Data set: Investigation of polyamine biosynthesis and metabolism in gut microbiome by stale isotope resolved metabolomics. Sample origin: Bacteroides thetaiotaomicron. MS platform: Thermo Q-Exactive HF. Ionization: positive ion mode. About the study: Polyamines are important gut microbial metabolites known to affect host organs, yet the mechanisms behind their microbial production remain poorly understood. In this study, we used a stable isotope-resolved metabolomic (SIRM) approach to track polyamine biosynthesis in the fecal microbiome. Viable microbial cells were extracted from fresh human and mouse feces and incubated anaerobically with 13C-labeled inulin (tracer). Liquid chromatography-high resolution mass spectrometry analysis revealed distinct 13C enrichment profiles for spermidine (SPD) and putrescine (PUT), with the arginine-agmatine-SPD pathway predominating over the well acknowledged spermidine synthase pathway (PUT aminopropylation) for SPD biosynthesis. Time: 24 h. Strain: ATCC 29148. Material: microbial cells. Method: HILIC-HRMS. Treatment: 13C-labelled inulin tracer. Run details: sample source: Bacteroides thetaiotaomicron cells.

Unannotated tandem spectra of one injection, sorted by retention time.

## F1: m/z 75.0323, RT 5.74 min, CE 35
# | m/z | Relative
1 | 52.2788 | 12.3
2 | 56.0502 | 100.0
3 | 57.0343 | 15.2
4 | 59.7245 | 11.6
5 | 60.1810 | 13.8
6 | 64.7751 | 12.4
7 | 65.0732 | 18.8
8 | 65.1018 | 13.1
9 | 65.1312 | 12.5
10 | 65.1713 | 13.8
11 | 67.6803 | 14.0
12 | 73.4153 | 17.5
13 | 73.4755 | 15.0

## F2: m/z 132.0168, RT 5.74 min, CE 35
# | m/z | Relative
1 | 69.0706 | 3.3
2 | 86.0969 | 100.0

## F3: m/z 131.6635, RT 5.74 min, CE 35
# | m/z | Relative
1 | 69.0705 | 2.2
2 | 86.0970 | 100.0

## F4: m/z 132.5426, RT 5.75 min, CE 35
# | m/z | Relative
1 | 69.0705 | 2.0
2 | 86.0970 | 100.0
3 | 87.1004 | 6.3

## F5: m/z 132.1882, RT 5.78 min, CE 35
# | m/z | Relative
1 | 69.0705 | 3.9
2 | 86.0969 | 100.0
3 | 87.1003 | 3.5

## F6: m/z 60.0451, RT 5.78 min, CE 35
# | m/z | Relative
1 | 51.4979 | 2.5
2 | 53.7838 | 2.2
3 | 60.0452 | 100.0

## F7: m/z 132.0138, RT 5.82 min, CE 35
# | m/z | Relative
1 | 69.0705 | 5.6
2 | 86.0970 | 100.0

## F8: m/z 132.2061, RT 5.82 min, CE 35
# | m/z | Relative
1 | 69.0705 | 5.2
2 | 86.0970 | 100.0
3 | 87.1003 | 2.7

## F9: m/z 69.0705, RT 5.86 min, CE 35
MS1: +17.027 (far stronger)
# | m/z | Relative
1 | 53.0030 | 100.0
2 | 58.1267 | 32.3
3 | 60.1359 | 30.7
4 | 62.7192 | 30.5
5 | 65.0899 | 46.3
6 | 65.1747 | 31.5
7 | 65.2714 | 31.0
8 | 69.0706 | 47.0

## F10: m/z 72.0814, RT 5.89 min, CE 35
# | m/z | Relative
1 | 50.7080 | 2.9
2 | 51.7688 | 2.8
3 | 52.6502 | 3.1
4 | 52.9316 | 2.9
5 | 55.0550 | 100.0
6 | 56.0503 | 12.3
7 | 57.0580 | 33.1
8 | 64.8331 | 3.0
9 | 67.5210 | 2.7
10 | 72.0814 | 68.8

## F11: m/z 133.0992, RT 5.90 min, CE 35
# | m/z | Relative
1 | 56.0799 | 2.3
2 | 61.0114 | 8.5
3 | 65.0777 | 2.4
4 | 65.0875 | 2.7
5 | 69.0706 | 8.2
6 | 79.9427 | 2.7
7 | 85.0291 | 2.8
8 | 86.0969 | 100.0
9 | 87.0268 | 24.0
10 | 87.1003 | 18.7
11 | 101.0015 | 2.2

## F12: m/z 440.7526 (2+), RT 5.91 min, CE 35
# | m/z | Relative
1 | 70.0658 | 100.0
2 | 72.0815 | 39.8
3 | 86.0970 | 35.1
4 | 127.0868 | 38.6
5 | 132.1019 | 47.2
6 | 141.1021 | 26.8
7 | 155.0815 | 35.6
8 | 169.0972 | 18.5
9 | 226.1180 | 16.3
10 | 255.1449 | 14.9
11 | 312.1664 | 22.1
12 | 329.1927 | 18.2
13 | 362.7086 | 49.7
14 | 363.2093 | 18.5
15 | 428.2609 | 12.5
16 | 556.3206 | 44.7
17 | 557.3220 | 13.8
18 | 627.3570 | 35.5

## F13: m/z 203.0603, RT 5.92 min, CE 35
# | m/z | Relative
1 | 70.0658 | 100.0
2 | 102.0917 | 3.0

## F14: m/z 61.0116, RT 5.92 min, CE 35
# | m/z | Relative
1 | 58.6854 | 7.2
2 | 61.0114 | 100.0

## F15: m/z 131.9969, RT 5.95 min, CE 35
# | m/z | Relative
1 | 69.0706 | 6.4
2 | 86.0970 | 100.0
3 | 87.0267 | 3.4

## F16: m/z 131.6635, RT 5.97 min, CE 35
# | m/z | Relative
1 | 69.0706 | 7.7
2 | 86.0970 | 100.0

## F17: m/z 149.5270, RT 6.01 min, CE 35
# | m/z | Relative
1 | 56.0502 | 74.3
2 | 61.0114 | 26.2
3 | 74.0243 | 3.8
4 | 74.0606 | 4.9
5 | 83.9294 | 2.3
6 | 84.0451 | 3.8
7 | 87.0268 | 11.6
8 | 102.0553 | 25.3
9 | 104.0532 | 100.0
10 | 105.0369 | 2.4
11 | 133.0318 | 78.1

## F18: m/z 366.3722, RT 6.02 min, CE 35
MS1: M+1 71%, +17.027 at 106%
# | m/z | Relative
1 | 57.0706 | 57.9
2 | 64.9184 | 44.8
3 | 69.0706 | 85.8
4 | 70.0659 | 52.2
5 | 81.0704 | 40.9
6 | 83.0860 | 82.7
7 | 86.0969 | 79.2
8 | 95.0861 | 39.4
9 | 97.0652 | 42.3
10 | 97.1015 | 100.0
11 | 110.0713 | 37.4
12 | 111.1169 | 62.7
13 | 121.1012 | 37.3
14 | 188.0707 | 64.9
15 | 304.8740 | 48.2
16 | 332.1127 | 37.6
17 | 349.3451 | 51.7
18 | 366.3724 | 43.8

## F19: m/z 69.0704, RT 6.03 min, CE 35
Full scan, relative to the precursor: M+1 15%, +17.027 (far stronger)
# | m/z | Relative
1 | 51.9671 | 38.9
2 | 53.0029 | 100.0
3 | 53.9104 | 42.2
4 | 62.5189 | 40.6
5 | 62.6368 | 37.0
6 | 63.1359 | 38.9
7 | 64.4709 | 38.9
8 | 64.9925 | 39.6
9 | 65.0937 | 43.2
10 | 65.0993 | 34.7
11 | 66.6181 | 37.6

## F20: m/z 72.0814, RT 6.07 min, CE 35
# | m/z | Relative
1 | 53.0393 | 5.4
2 | 55.0550 | 100.0
3 | 56.0502 | 8.4
4 | 57.0580 | 30.0
5 | 72.0814 | 76.4

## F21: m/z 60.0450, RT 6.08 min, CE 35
# | m/z | Relative
1 | 56.3049 | 2.3
2 | 60.0451 | 100.0

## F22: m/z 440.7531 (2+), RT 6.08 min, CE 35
# | m/z | Relative
1 | 70.0658 | 100.0
2 | 72.0815 | 40.9
3 | 86.0970 | 48.7
4 | 127.0868 | 36.3
5 | 132.1019 | 75.8
6 | 141.1022 | 26.8
7 | 155.0814 | 28.9
8 | 169.0972 | 15.7
9 | 226.1183 | 15.2
10 | 255.1451 | 16.2
11 | 312.1656 | 23.9
12 | 329.1922 | 15.5
13 | 362.7086 | 36.1
14 | 363.2094 | 16.5
15 | 428.2610 | 16.8
16 | 556.3200 | 46.0
17 | 627.3581 | 26.3
18 | 628.3569 | 15.0

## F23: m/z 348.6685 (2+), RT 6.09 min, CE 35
# | m/z | Relative
1 | 70.0658 | 56.1
2 | 72.0814 | 14.6
3 | 84.0450 | 12.9
4 | 86.0970 | 34.0
5 | 90.0555 | 18.8
6 | 126.0549 | 28.4
7 | 127.0868 | 30.2
8 | 132.1021 | 29.7
9 | 147.0764 | 19.7
10 | 154.0497 | 28.3
11 | 171.0763 | 28.3
12 | 173.1286 | 26.1
13 | 189.0869 | 100.0
14 | 201.1231 | 15.9
15 | 202.3027 | 27.4
16 | 217.0817 | 66.7
17 | 243.1336 | 20.3
18 | 304.8821 | 17.9

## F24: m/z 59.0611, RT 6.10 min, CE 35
# | m/z | Relative
1 | 52.2110 | 2.3
2 | 55.8457 | 2.1
3 | 59.0611 | 100.0

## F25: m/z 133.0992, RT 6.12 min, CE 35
# | m/z | Relative
1 | 54.0709 | 3.0
2 | 55.9726 | 3.0
3 | 56.0557 | 3.7
4 | 56.0873 | 3.1
5 | 57.0343 | 3.8
6 | 61.0114 | 15.0
7 | 67.9126 | 3.2
8 | 69.0706 | 12.6
9 | 77.0064 | 3.0
10 | 85.0114 | 3.3
11 | 85.0290 | 4.4
12 | 86.0546 | 2.9
13 | 86.0970 | 100.0
14 | 87.0268 | 42.5
15 | 87.1003 | 19.8
16 | 105.0012 | 3.1
17 | 125.1509 | 3.1

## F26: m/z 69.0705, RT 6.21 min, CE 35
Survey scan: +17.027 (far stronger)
# | m/z | Relative
1 | 52.4955 | 89.8
2 | 58.1130 | 97.1
3 | 62.6429 | 87.7
4 | 63.1325 | 83.7
5 | 65.0291 | 71.2
6 | 65.1425 | 96.8
7 | 65.1547 | 100.0
8 | 65.2120 | 93.0
9 | 65.2488 | 88.3

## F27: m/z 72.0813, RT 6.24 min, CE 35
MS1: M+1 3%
# | m/z | Relative
1 | 53.0394 | 3.3
2 | 55.0550 | 100.0
3 | 56.0502 | 7.4
4 | 56.0583 | 2.7
5 | 57.0580 | 31.5
6 | 72.0814 | 71.3

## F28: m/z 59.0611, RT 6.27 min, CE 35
# | m/z | Relative
1 | 51.0165 | 1.6
2 | 57.2348 | 1.5
3 | 59.0611 | 100.0

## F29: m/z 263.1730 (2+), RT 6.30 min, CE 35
# | m/z | Relative
1 | 70.0658 | 47.2
2 | 84.0813 | 12.6
3 | 86.0969 | 100.0
4 | 87.1003 | 8.5
5 | 98.0604 | 6.5
6 | 126.0550 | 9.3
7 | 129.1022 | 19.5
8 | 130.0863 | 11.0
9 | 147.1127 | 23.1
10 | 157.1335 | 89.0
11 | 158.1367 | 9.0
12 | 171.1127 | 6.3
13 | 185.1284 | 7.3
14 | 226.1547 | 15.5
15 | 244.1654 | 73.7
16 | 245.1691 | 6.9
17 | 341.2181 | 54.2
18 | 342.2214 | 8.0

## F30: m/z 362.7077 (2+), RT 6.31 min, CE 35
# | m/z | Relative
1 | 65.0140 | 20.4
2 | 69.0342 | 42.6
3 | 70.0657 | 96.6
4 | 72.0814 | 99.6
5 | 84.0816 | 20.3
6 | 86.0970 | 35.0
7 | 127.0867 | 34.3
8 | 143.1179 | 54.8
9 | 169.0969 | 100.0
10 | 203.3609 | 30.0
11 | 203.3716 | 36.9
12 | 240.1710 | 27.1
13 | 240.6112 | 18.8
14 | 292.1328 | 25.7
15 | 304.8818 | 24.9
16 | 312.1663 | 18.6
17 | 346.1800 | 54.1
18 | 554.3013 | 26.9

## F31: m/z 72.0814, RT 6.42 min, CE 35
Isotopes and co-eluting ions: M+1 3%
# | m/z | Relative
1 | 53.0394 | 3.7
2 | 55.0550 | 100.0
3 | 56.0502 | 6.8
4 | 57.0581 | 32.0
5 | 72.0814 | 67.9

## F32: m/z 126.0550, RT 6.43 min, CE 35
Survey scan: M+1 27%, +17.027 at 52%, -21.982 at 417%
# | m/z | Relative
1 | 63.0212 | 1.8
2 | 84.0451 | 3.4
3 | 94.0695 | 2.2
4 | 98.9507 | 2.0
5 | 126.0551 | 100.0

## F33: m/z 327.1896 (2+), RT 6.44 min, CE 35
# | m/z | Relative
1 | 70.0658 | 100.0
2 | 72.0815 | 47.1
3 | 84.0812 | 20.1
4 | 110.0715 | 37.3
5 | 127.0867 | 28.2
6 | 154.0864 | 14.9
7 | 175.1191 | 22.8
8 | 195.1129 | 60.8
9 | 196.1165 | 15.3
10 | 238.1187 | 40.8
11 | 249.1446 | 41.9
12 | 292.1175 | 18.0
13 | 308.1727 | 15.9
14 | 327.1853 | 35.4
15 | 329.1935 | 23.9
16 | 400.2313 | 47.8
17 | 497.2820 | 16.1
18 | 554.3028 | 18.0

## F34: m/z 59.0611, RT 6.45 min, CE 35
# | m/z | Relative
1 | 54.9287 | 1.4
2 | 55.1663 | 1.2
3 | 59.0611 | 100.0

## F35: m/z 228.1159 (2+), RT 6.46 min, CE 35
# | m/z | Relative
1 | 62.0607 | 11.8
2 | 69.0706 | 17.4
3 | 70.0658 | 32.9
4 | 72.0815 | 38.6
5 | 83.0861 | 12.3
6 | 84.0814 | 17.7
7 | 86.0969 | 25.1
8 | 95.0859 | 10.7
9 | 110.0716 | 57.8
10 | 111.1170 | 9.3
11 | 143.1180 | 20.5
12 | 156.0769 | 100.0
13 | 175.1481 | 9.5
14 | 181.1337 | 12.0
15 | 221.1031 | 13.0
16 | 249.0983 | 25.8
17 | 267.1086 | 21.6
18 | 304.8693 | 9.9

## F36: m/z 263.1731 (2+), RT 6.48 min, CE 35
# | m/z | Relative
1 | 70.0658 | 43.6
2 | 84.0813 | 10.8
3 | 86.0970 | 100.0
4 | 87.1003 | 8.5
5 | 98.0603 | 6.9
6 | 126.0550 | 8.7
7 | 129.1024 | 20.1
8 | 130.0866 | 11.0
9 | 147.1129 | 27.7
10 | 157.1336 | 98.4
11 | 158.1368 | 6.5
12 | 185.1283 | 11.5
13 | 195.1126 | 6.9
14 | 226.1550 | 16.0
15 | 244.1655 | 76.2
16 | 245.1694 | 6.0
17 | 341.2184 | 51.6
18 | 342.2196 | 8.0

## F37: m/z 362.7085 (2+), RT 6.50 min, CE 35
# | m/z | Relative
1 | 69.0343 | 25.3
2 | 70.0658 | 62.6
3 | 72.0815 | 84.3
4 | 127.0868 | 41.0
5 | 129.1025 | 20.8
6 | 143.1180 | 100.0
7 | 155.0817 | 21.7
8 | 169.0971 | 50.6
9 | 171.1129 | 24.6
10 | 202.0684 | 31.1
11 | 240.1705 | 20.9
12 | 249.1449 | 37.3
13 | 304.8691 | 34.3
14 | 312.1669 | 17.7
15 | 329.1935 | 25.5
16 | 346.1795 | 22.4
17 | 400.2305 | 41.5
18 | 554.3046 | 33.4

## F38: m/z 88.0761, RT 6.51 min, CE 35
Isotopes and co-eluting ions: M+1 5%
# | m/z | Relative
1 | 56.9097 | 0.6
2 | 56.9994 | 0.8
3 | 70.0659 | 4.4
4 | 72.0451 | 3.1
5 | 88.0762 | 100.0

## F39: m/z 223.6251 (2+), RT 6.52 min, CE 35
# | m/z | Relative
1 | 56.0503 | 62.6
2 | 61.0114 | 27.7
3 | 70.0658 | 90.5
4 | 74.0607 | 39.5
5 | 84.0813 | 63.0
6 | 104.0532 | 100.0
7 | 129.1024 | 41.9
8 | 130.0686 | 37.0
9 | 130.0865 | 30.7
10 | 141.1023 | 32.6
11 | 147.1128 | 55.7
12 | 169.0972 | 16.7
13 | 175.0902 | 41.3
14 | 199.6235 | 40.9
15 | 226.0427 | 15.7
16 | 226.1549 | 19.8
17 | 244.1656 | 99.7
18 | 315.2026 | 31.3

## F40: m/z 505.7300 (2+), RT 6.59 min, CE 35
# | m/z | Relative
1 | 70.0658 | 100.0
2 | 72.0814 | 12.2
3 | 84.0813 | 8.0
4 | 116.0708 | 9.8
5 | 127.0869 | 9.4
6 | 129.1027 | 21.9
7 | 136.0757 | 11.8
8 | 155.0816 | 22.0
9 | 171.0764 | 15.9
10 | 188.0702 | 13.0
11 | 202.7214 | 16.7
12 | 242.1131 | 11.0
13 | 244.1292 | 52.5
14 | 244.1655 | 34.5
15 | 304.8613 | 9.2
16 | 304.8824 | 13.8
17 | 454.1928 | 8.7
18 | 639.2714 | 9.3

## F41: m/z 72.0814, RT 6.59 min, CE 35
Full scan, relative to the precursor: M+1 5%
# | m/z | Relative
1 | 53.0394 | 2.6
2 | 55.0550 | 100.0
3 | 56.0503 | 5.7
4 | 57.0581 | 27.5
5 | 72.0814 | 65.1

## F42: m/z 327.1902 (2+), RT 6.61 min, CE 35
# | m/z | Relative
1 | 70.0658 | 100.0
2 | 72.0815 | 57.0
3 | 110.0715 | 10.1
4 | 112.0872 | 16.9
5 | 127.0867 | 21.9
6 | 141.1021 | 9.7
7 | 155.0813 | 13.4
8 | 175.1190 | 17.4
9 | 203.2880 | 13.0
10 | 212.0947 | 13.1
11 | 249.1451 | 46.1
12 | 249.6463 | 12.0
13 | 255.1449 | 13.7
14 | 304.8669 | 12.7
15 | 329.1930 | 27.3
16 | 400.2299 | 50.4
17 | 497.2827 | 13.1
18 | 554.3027 | 10.8

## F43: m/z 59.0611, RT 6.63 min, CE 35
# | m/z | Relative
1 | 58.0658 | 1.8
2 | 59.0611 | 100.0

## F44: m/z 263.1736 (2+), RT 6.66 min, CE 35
# | m/z | Relative
1 | 70.0658 | 55.6
2 | 84.0815 | 15.9
3 | 86.0969 | 100.0
4 | 87.1003 | 10.3
5 | 126.0552 | 9.8
6 | 129.1024 | 15.7
7 | 146.0272 | 18.9
8 | 147.1127 | 23.6
9 | 157.1337 | 77.5
10 | 158.1370 | 8.8
11 | 202.1416 | 12.8
12 | 202.1536 | 23.8
13 | 204.0864 | 9.7
14 | 226.1553 | 8.3
15 | 244.1659 | 61.7
16 | 304.8633 | 22.2
17 | 304.8847 | 9.8
18 | 341.2187 | 43.1

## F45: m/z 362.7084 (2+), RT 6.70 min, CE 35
# | m/z | Relative
1 | 69.0342 | 28.4
2 | 70.0658 | 61.7
3 | 72.0815 | 100.0
4 | 84.0814 | 17.1
5 | 86.0970 | 23.6
6 | 118.0864 | 15.6
7 | 127.0866 | 41.8
8 | 129.0185 | 14.5
9 | 129.1024 | 20.8
10 | 143.1179 | 75.0
11 | 155.0816 | 28.4
12 | 169.0971 | 49.2
13 | 171.1129 | 15.1
14 | 240.1703 | 17.5
15 | 329.1929 | 16.3
16 | 346.1786 | 32.4
17 | 400.2305 | 33.5
18 | 554.3054 | 30.0

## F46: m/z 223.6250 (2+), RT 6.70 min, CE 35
# | m/z | Relative
1 | 56.0502 | 56.4
2 | 61.0114 | 23.6
3 | 70.0658 | 69.9
4 | 74.0607 | 39.2
5 | 84.0813 | 53.2
6 | 104.0532 | 100.0
7 | 129.1023 | 42.1
8 | 130.0686 | 31.3
9 | 130.0863 | 24.2
10 | 141.1023 | 24.0
11 | 147.1129 | 53.4
12 | 169.0971 | 17.9
13 | 175.0899 | 37.5
14 | 199.6235 | 35.5
15 | 226.0431 | 17.9
16 | 227.0220 | 20.7
17 | 244.1656 | 79.3
18 | 315.2029 | 34.3

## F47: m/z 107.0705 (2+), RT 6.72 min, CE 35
# | m/z | Relative
1 | 50.6622 | 21.1
2 | 51.0342 | 19.3
3 | 58.0659 | 21.7
4 | 64.9458 | 18.5
5 | 65.0524 | 20.3
6 | 65.1108 | 19.4
7 | 65.1592 | 24.5
8 | 67.6483 | 19.2
9 | 67.6714 | 19.2
10 | 67.6820 | 25.0
11 | 70.5319 | 25.4
12 | 99.0299 | 20.3
13 | 118.1860 | 21.3
14 | 123.7018 | 19.1
15 | 133.5121 | 18.9
16 | 153.2626 | 20.0
17 | 202.5257 | 100.0
18 | 205.6501 | 19.3

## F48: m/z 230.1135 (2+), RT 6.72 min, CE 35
# | m/z | Relative
1 | 56.0502 | 11.6
2 | 61.0114 | 6.0
3 | 70.0658 | 81.2
4 | 74.0607 | 4.4
5 | 104.0532 | 18.4
6 | 116.0708 | 3.3
7 | 127.0868 | 3.8
8 | 133.0608 | 7.6
9 | 149.0711 | 7.3
10 | 166.0976 | 7.6
11 | 175.1191 | 12.9
12 | 184.1081 | 100.0
13 | 185.1118 | 3.1
14 | 206.6190 | 5.9
15 | 213.0870 | 9.3
16 | 230.1134 | 43.0
17 | 272.1712 | 5.7
18 | 329.1930 | 17.2

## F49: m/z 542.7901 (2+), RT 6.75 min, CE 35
# | m/z | Relative
1 | 86.0606 | 19.9
2 | 86.0969 | 21.7
3 | 127.0866 | 13.5
4 | 129.1023 | 45.7
5 | 146.0602 | 14.1
6 | 157.0972 | 23.2
7 | 171.0765 | 9.8
8 | 188.0707 | 100.0
9 | 197.1651 | 13.6
10 | 205.0970 | 20.0
11 | 225.1594 | 9.4
12 | 244.1652 | 11.1
13 | 299.1354 | 10.2
14 | 327.2018 | 11.5
15 | 330.1589 | 17.8
16 | 659.3093 | 70.7
17 | 660.3123 | 23.3
18 | 829.4138 | 15.9

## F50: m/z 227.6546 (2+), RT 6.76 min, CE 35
# | m/z | Relative
1 | 70.0658 | 57.4
2 | 72.0814 | 34.9
3 | 82.0657 | 60.0
4 | 84.0813 | 95.0
5 | 86.0969 | 87.8
6 | 110.0715 | 68.2
7 | 130.0863 | 41.8
8 | 143.1178 | 24.1
9 | 156.0767 | 92.6
10 | 163.1226 | 23.4
11 | 171.1129 | 16.2
12 | 181.1334 | 100.0
13 | 182.1287 | 21.2
14 | 210.0587 | 16.4
15 | 244.1656 | 47.0
16 | 249.0974 | 25.2
17 | 267.1084 | 20.0
18 | 341.2182 | 34.5

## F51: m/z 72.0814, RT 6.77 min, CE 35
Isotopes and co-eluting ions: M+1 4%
# | m/z | Relative
1 | 53.0393 | 2.7
2 | 55.0550 | 100.0
3 | 56.0502 | 5.6
4 | 56.0583 | 2.1
5 | 57.0580 | 31.2
6 | 72.0814 | 71.3

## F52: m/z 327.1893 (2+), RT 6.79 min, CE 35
# | m/z | Relative
1 | 70.0658 | 100.0
2 | 72.0814 | 66.0
3 | 112.0871 | 18.8
4 | 127.0867 | 23.8
5 | 155.0815 | 16.4
6 | 156.0770 | 13.2
7 | 175.1191 | 14.0
8 | 202.2522 | 30.4
9 | 212.0941 | 28.6
10 | 230.1135 | 18.6
11 | 249.1451 | 49.4
12 | 255.1450 | 15.7
13 | 304.8765 | 28.5
14 | 312.1662 | 13.3
15 | 329.1932 | 30.0
16 | 400.2300 | 50.5
17 | 497.2823 | 13.0
18 | 554.3044 | 17.7

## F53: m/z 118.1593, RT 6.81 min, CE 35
# | m/z | Relative
1 | 55.0550 | 8.8
2 | 72.0814 | 100.0
3 | 73.0847 | 2.6

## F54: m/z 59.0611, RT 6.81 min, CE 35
# | m/z | Relative
1 | 50.7375 | 2.0
2 | 51.8664 | 1.8
3 | 53.8599 | 2.0
4 | 55.2517 | 1.6
5 | 59.0611 | 100.0

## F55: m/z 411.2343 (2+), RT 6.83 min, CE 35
# | m/z | Relative
1 | 70.0658 | 100.0
2 | 72.0815 | 10.2
3 | 110.0717 | 16.8
4 | 118.0866 | 10.0
5 | 127.0868 | 43.7
6 | 155.0815 | 55.5
7 | 187.1078 | 56.0
8 | 188.1115 | 7.4
9 | 197.1033 | 31.4
10 | 202.4150 | 8.5
11 | 202.4261 | 17.1
12 | 209.1041 | 7.1
13 | 214.1298 | 18.0
14 | 229.1176 | 9.6
15 | 244.1289 | 18.3
16 | 304.8692 | 21.1
17 | 550.3448 | 10.3
18 | 635.3595 | 8.1

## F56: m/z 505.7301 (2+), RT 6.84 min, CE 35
# | m/z | Relative
1 | 70.0658 | 100.0
2 | 72.0815 | 13.7
3 | 84.0449 | 8.9
4 | 86.0607 | 12.4
5 | 118.0865 | 13.2
6 | 127.0868 | 16.1
7 | 129.1023 | 8.8
8 | 147.0764 | 12.6
9 | 147.1132 | 9.8
10 | 155.0817 | 32.3
11 | 171.0766 | 8.4
12 | 244.1290 | 64.8
13 | 244.1657 | 25.1
14 | 245.1329 | 8.3
15 | 268.1288 | 10.3
16 | 339.1666 | 9.9
17 | 454.1932 | 8.9
18 | 461.2364 | 13.3

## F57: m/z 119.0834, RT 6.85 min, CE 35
# | m/z | Relative
1 | 55.0550 | 8.5
2 | 56.0744 | 3.2
3 | 56.0762 | 2.4
4 | 72.0814 | 100.0
5 | 73.0784 | 2.9
6 | 73.0847 | 15.9
7 | 91.9511 | 2.8
8 | 101.0104 | 2.7

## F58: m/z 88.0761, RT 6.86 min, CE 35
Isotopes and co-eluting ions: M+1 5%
# | m/z | Relative
1 | 65.0176 | 0.8
2 | 70.0658 | 1.9
3 | 72.0450 | 1.5
4 | 88.0762 | 100.0

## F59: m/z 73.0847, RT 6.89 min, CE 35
# | m/z | Relative
1 | 53.0393 | 2.7
2 | 55.0550 | 100.0
3 | 56.0502 | 6.8
4 | 56.0583 | 7.0
5 | 57.0580 | 33.2
6 | 73.0848 | 4.7

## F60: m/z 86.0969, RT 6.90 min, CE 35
# | m/z | Relative
1 | 55.9335 | 18.7
2 | 57.9838 | 16.3
3 | 65.0528 | 15.0
4 | 65.0890 | 17.6
5 | 69.0342 | 28.3
6 | 69.0706 | 34.2
7 | 86.0969 | 100.0
